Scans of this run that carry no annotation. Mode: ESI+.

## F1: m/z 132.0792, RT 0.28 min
- 87.058 → 150
- 87.081 → 83
- 90.057 → 999
- 91.062 → 22
- 114.069 → 65
- 115.051 → 31
- 132.079 → 797

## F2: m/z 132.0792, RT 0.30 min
- 87.058 → 115
- 87.081 → 77
- 90.057 → 999
- 114.068 → 66
- 115.053 → 44
- 132.079 → 763

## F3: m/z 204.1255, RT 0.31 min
- 84.083 → 185
- 85.031 → 999
- 86.033 → 48
- 112.114 → 111
- 129.143 → 25
- 144.102 → 100
- 145.053 → 57
- 156.977 → 34
- 204.125 → 288

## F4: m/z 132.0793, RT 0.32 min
- 86.074 → 23
- 86.099 → 22
- 87.057 → 145
- 87.081 → 62
- 90.057 → 999
- 91.060 → 41
- 114.069 → 66
- 132.079 → 699

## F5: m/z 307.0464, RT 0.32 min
- 104.111 → 103
- 116.076 → 138
- 143.090 → 86
- 158.924 → 95
- 164.988 → 84
- 169.987 → 86
- 175.003 → 140
- 175.123 → 157
- 184.017 → 211
- 185.961 → 235
- 200.000 → 161
- 207.991 → 84
- 237.959 → 77
- 307.046 → 999

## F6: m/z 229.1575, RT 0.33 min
- 96.084 → 185
- 97.087 → 28
- 98.062 → 25
- 114.058 → 77
- 114.093 → 63
- 115.061 → 28
- 116.071 → 17
- 124.078 → 50
- 126.094 → 15
- 142.089 → 707
- 143.092 → 74
- 170.084 → 18
- 229.157 → 999

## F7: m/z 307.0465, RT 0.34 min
- 116.022 → 83
- 132.082 → 74
- 136.080 → 59
- 170.033 → 94
- 174.036 → 61
- 174.899 → 85
- 175.004 → 59
- 175.123 → 160
- 184.014 → 125
- 185.963 → 264
- 199.990 → 105
- 203.057 → 76
- 234.955 → 61
- 307.046 → 999

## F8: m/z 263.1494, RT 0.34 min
- 84.083 → 26
- 85.031 → 450
- 87.059 → 41
- 90.058 → 440
- 114.068 → 48
- 132.080 → 999
- 136.067 → 23
- 144.105 → 41
- 144.122 → 24
- 163.981 → 36
- 185.972 → 22
- 190.969 → 22
- 199.994 → 22
- 215.142 → 26

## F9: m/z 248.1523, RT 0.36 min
- 84.086 → 78
- 85.031 → 999
- 85.053 → 59
- 103.042 → 97
- 104.111 → 31
- 118.088 → 148
- 123.059 → 369
- 124.058 → 34
- 126.025 → 46
- 132.043 → 37
- 132.077 → 33
- 139.955 → 47
- 144.103 → 74
- 248.153 → 315

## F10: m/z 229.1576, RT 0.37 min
- 96.083 → 161
- 98.064 → 30
- 114.058 → 70
- 116.074 → 19
- 124.076 → 22
- 126.095 → 23
- 142.089 → 581
- 143.090 → 25
- 170.081 → 18
- 174.990 → 23
- 229.158 → 999

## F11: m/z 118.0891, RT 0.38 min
- 100.077 → 168
- 100.114 → 205
- 118.087 → 999

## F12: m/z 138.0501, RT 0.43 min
- 79.024 → 34
- 82.043 → 219
- 92.027 → 36
- 94.043 → 303
- 110.037 → 999
- 111.037 → 50
- 112.054 → 22
- 119.036 → 694
- 120.023 → 42
- 120.041 → 63
- 138.050 → 135

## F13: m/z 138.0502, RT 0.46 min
- 79.024 → 43
- 82.042 → 250
- 83.025 → 27
- 92.027 → 53
- 94.042 → 266
- 110.037 → 999
- 119.037 → 682
- 120.022 → 46
- 120.041 → 60
- 128.048 → 24
- 138.051 → 169

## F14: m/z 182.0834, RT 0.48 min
- 90.947 → 29
- 91.056 → 999
- 92.061 → 77
- 95.052 → 298
- 96.052 → 69
- 107.047 → 56
- 113.967 → 50
- 114.870 → 29
- 119.050 → 219
- 123.049 → 115
- 125.002 → 58
- 136.075 → 528
- 150.059 → 83
- 182.083 → 67

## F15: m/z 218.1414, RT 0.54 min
- 85.030 → 999
- 122.034 → 117
- 125.059 → 117
- 129.081 → 105
- 144.103 → 326
- 146.972 → 134
- 159.068 → 171
- 161.073 → 71
- 170.916 → 105
- 186.091 → 242
- 218.144 → 522

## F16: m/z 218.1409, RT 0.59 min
- 84.083 → 191
- 85.031 → 999
- 86.032 → 61
- 87.057 → 90
- 88.955 → 48
- 113.002 → 66
- 116.918 → 95
- 119.092 → 122
- 154.936 → 87
- 159.070 → 154
- 162.111 → 50
- 213.050 → 64
- 218.142 → 798

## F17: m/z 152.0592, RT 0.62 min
- 81.071 → 129
- 109.051 → 92
- 110.039 → 270
- 118.035 → 175
- 128.024 → 112
- 128.047 → 112
- 135.030 → 262
- 135.051 → 142
- 136.017 → 308
- 136.043 → 133
- 143.031 → 154
- 152.056 → 999

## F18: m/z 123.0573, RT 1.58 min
- 78.036 → 31
- 79.042 → 16
- 80.052 → 608
- 95.064 → 14
- 96.045 → 155
- 106.031 → 14
- 121.040 → 16
- 123.057 → 999

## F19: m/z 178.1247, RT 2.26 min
- 91.056 → 999
- 93.072 → 65
- 97.007 → 64
- 97.068 → 46
- 105.047 → 35
- 108.060 → 54
- 118.998 → 94
- 119.050 → 306
- 120.053 → 44
- 123.967 → 52
- 134.095 → 46
- 135.944 → 64
- 136.927 → 42
- 178.126 → 593

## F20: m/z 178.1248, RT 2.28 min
- 79.056 → 43
- 91.057 → 999
- 92.061 → 165
- 95.053 → 61
- 99.049 → 61
- 115.059 → 55
- 116.990 → 53
- 119.051 → 483
- 120.056 → 59
- 121.034 → 93
- 131.067 → 95
- 133.101 → 55
- 172.087 → 59
- 178.124 → 556

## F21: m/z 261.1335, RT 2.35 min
- 75.045 → 101
- 77.043 → 123
- 81.071 → 162
- 84.045 → 171
- 105.051 → 155
- 127.030 → 101
- 130.067 → 103
- 146.059 → 101
- 147.046 → 119
- 161.074 → 107
- 168.067 → 176
- 212.082 → 101
- 223.162 → 123
- 261.134 → 999

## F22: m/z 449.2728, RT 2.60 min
- 86.098 → 85
- 87.100 → 45
- 95.047 → 66
- 117.070 → 45
- 123.083 → 91
- 125.003 → 79
- 135.081 → 60
- 137.055 → 62
- 141.073 → 69
- 147.080 → 46
- 184.074 → 196
- 194.155 → 60
- 415.189 → 46
- 449.273 → 999

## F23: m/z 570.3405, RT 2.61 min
- 86.099 → 526
- 87.102 → 49
- 91.057 → 26
- 98.987 → 52
- 104.109 → 356
- 105.112 → 27
- 125.002 → 443
- 184.076 → 999
- 185.080 → 57
- 412.210 → 48
- 452.242 → 58
- 534.315 → 40
- 552.328 → 46
- 570.345 → 115

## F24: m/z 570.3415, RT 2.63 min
- 79.059 → 24
- 81.072 → 22
- 86.099 → 396
- 87.104 → 26
- 98.988 → 55
- 104.109 → 303
- 105.115 → 24
- 125.003 → 334
- 184.076 → 999
- 185.078 → 23
- 258.115 → 21
- 412.208 → 30
- 552.336 → 34
- 570.341 → 94

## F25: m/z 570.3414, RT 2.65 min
- 81.071 → 42
- 86.099 → 308
- 91.056 → 35
- 98.985 → 43
- 104.109 → 224
- 105.109 → 36
- 109.104 → 39
- 125.002 → 354
- 184.075 → 999
- 185.077 → 76
- 452.230 → 31
- 534.325 → 42
- 568.323 → 97
- 570.341 → 82

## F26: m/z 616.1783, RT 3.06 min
- 184.076 → 84
- 482.123 → 48
- 483.129 → 106
- 484.130 → 61
- 496.155 → 63
- 497.142 → 346
- 498.151 → 999
- 499.154 → 299
- 500.154 → 58
- 555.166 → 47
- 557.164 → 694
- 558.167 → 274
- 614.184 → 52
- 616.179 → 728

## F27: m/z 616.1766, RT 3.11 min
- 468.101 → 29
- 483.126 → 101
- 484.131 → 64
- 496.151 → 69
- 497.143 → 370
- 498.149 → 999
- 499.154 → 276
- 500.156 → 56
- 555.167 → 65
- 557.163 → 666
- 558.167 → 249
- 559.164 → 40
- 614.180 → 42
- 616.176 → 638

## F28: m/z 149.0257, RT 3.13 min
- 80.058 → 29
- 84.046 → 25
- 93.038 → 65
- 95.051 → 25
- 102.950 → 25
- 106.074 → 29
- 111.047 → 119
- 121.036 → 776
- 122.015 → 29
- 122.044 → 86
- 123.044 → 19
- 123.109 → 23
- 133.033 → 35
- 149.025 → 999

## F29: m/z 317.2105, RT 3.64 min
- 79.058 → 150
- 81.075 → 238
- 91.058 → 293
- 104.108 → 138
- 105.044 → 142
- 109.070 → 180
- 119.087 → 268
- 134.083 → 155
- 143.093 → 150
- 149.014 → 155
- 154.081 → 184
- 168.096 → 146
- 249.188 → 146
- 317.207 → 999

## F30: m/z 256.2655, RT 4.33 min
- 79.058 → 77
- 80.065 → 69
- 81.073 → 72
- 85.088 → 114
- 88.073 → 94
- 89.065 → 101
- 91.058 → 96
- 139.116 → 82
- 142.037 → 52
- 167.062 → 74
- 176.922 → 52
- 199.097 → 67
- 246.107 → 59
- 256.268 → 999

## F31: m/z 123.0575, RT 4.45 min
- 78.038 → 118
- 80.052 → 441
- 96.047 → 32
- 106.027 → 23
- 123.057 → 999

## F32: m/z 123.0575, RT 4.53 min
- 78.036 → 78
- 80.052 → 573
- 96.049 → 110
- 98.942 → 22
- 123.057 → 999

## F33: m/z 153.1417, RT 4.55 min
- 91.965 → 82
- 96.081 → 188
- 135.059 → 154
- 153.140 → 999

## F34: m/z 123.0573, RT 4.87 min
- 78.036 → 60
- 79.058 → 20
- 80.051 → 763
- 81.054 → 34
- 83.061 → 20
- 96.045 → 100
- 105.069 → 22
- 106.028 → 47
- 123.057 → 999

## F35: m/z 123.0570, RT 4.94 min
- 78.036 → 41
- 80.052 → 607
- 83.060 → 30
- 96.048 → 176
- 104.054 → 20
- 106.035 → 58
- 107.063 → 19
- 123.057 → 999

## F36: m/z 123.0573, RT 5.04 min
- 80.052 → 800
- 96.046 → 139
- 123.058 → 999

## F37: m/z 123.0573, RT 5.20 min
- 78.036 → 47
- 80.052 → 768
- 80.938 → 37
- 81.054 → 29
- 83.064 → 23
- 84.049 → 25
- 94.070 → 29
- 96.048 → 80
- 108.069 → 18
- 123.057 → 999

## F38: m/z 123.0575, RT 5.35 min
- 78.035 → 37
- 80.052 → 999
- 81.057 → 54
- 83.064 → 31
- 96.048 → 180
- 101.946 → 21
- 105.046 → 32
- 105.072 → 24
- 106.030 → 29
- 123.057 → 926

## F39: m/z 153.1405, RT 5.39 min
- 84.056 → 76
- 96.070 → 123
- 101.950 → 123
- 106.076 → 166
- 122.101 → 123
- 124.093 → 93
- 125.112 → 113
- 153.139 → 999

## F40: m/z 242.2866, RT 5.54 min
- 77.007 → 88
- 81.072 → 95
- 93.040 → 98
- 95.017 → 103
- 111.041 → 85
- 113.018 → 123
- 117.055 → 83
- 120.056 → 93
- 129.046 → 53
- 145.077 → 93
- 168.058 → 105
- 215.120 → 88
- 242.287 → 999

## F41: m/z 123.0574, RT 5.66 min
- 77.042 → 35
- 78.036 → 63
- 80.052 → 708
- 83.063 → 56
- 93.057 → 27
- 96.043 → 51
- 97.047 → 20
- 105.994 → 27
- 106.031 → 52
- 107.075 → 23
- 123.057 → 999

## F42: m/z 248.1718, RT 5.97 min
- 83.064 → 141
- 99.037 → 55
- 107.064 → 196
- 120.083 → 98
- 124.088 → 999
- 148.088 → 303
- 149.090 → 79
- 149.109 → 64
- 160.091 → 60
- 160.118 → 77
- 165.119 → 171
- 168.121 → 62
- 176.938 → 60
- 201.052 → 53

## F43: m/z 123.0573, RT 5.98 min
- 78.033 → 122
- 80.052 → 582
- 83.062 → 34
- 96.046 → 247
- 123.058 → 999

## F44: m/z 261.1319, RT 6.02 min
- 93.072 → 172
- 97.042 → 167
- 107.063 → 116
- 121.102 → 139
- 150.104 → 125
- 174.129 → 149
- 210.895 → 116
- 261.132 → 999

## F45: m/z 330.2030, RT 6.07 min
- 81.078 → 140
- 83.063 → 205
- 107.060 → 574
- 110.069 → 140
- 124.089 → 999
- 148.087 → 220
- 154.128 → 148
- 165.112 → 103
- 169.923 → 152
- 189.117 → 266
- 201.862 → 125
- 232.123 → 114
- 257.904 → 118
- 310.305 → 122

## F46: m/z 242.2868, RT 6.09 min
- 77.011 → 116
- 80.022 → 98
- 113.019 → 82
- 129.048 → 51
- 137.044 → 82
- 145.047 → 67
- 155.057 → 75
- 183.152 → 51
- 194.973 → 67
- 201.978 → 126
- 242.288 → 999

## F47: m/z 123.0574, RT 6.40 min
- 75.084 → 38
- 78.037 → 20
- 80.053 → 354
- 80.930 → 14
- 90.951 → 18
- 96.047 → 109
- 99.951 → 22
- 105.047 → 28
- 116.978 → 34
- 123.058 → 999

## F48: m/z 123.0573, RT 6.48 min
- 78.038 → 57
- 80.051 → 648
- 90.953 → 24
- 96.045 → 142
- 105.044 → 21
- 106.027 → 35
- 123.058 → 999

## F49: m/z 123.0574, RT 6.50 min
- 78.039 → 69
- 80.052 → 727
- 81.051 → 16
- 96.045 → 106
- 105.047 → 38
- 123.057 → 999

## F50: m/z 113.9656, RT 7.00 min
- 79.053 → 67
- 89.953 → 53
- 90.950 → 999
- 100.945 → 198
- 108.960 → 167
- 113.968 → 64

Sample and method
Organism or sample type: Mus musculus
Instrument: maXis
Material: heart tissue
Health: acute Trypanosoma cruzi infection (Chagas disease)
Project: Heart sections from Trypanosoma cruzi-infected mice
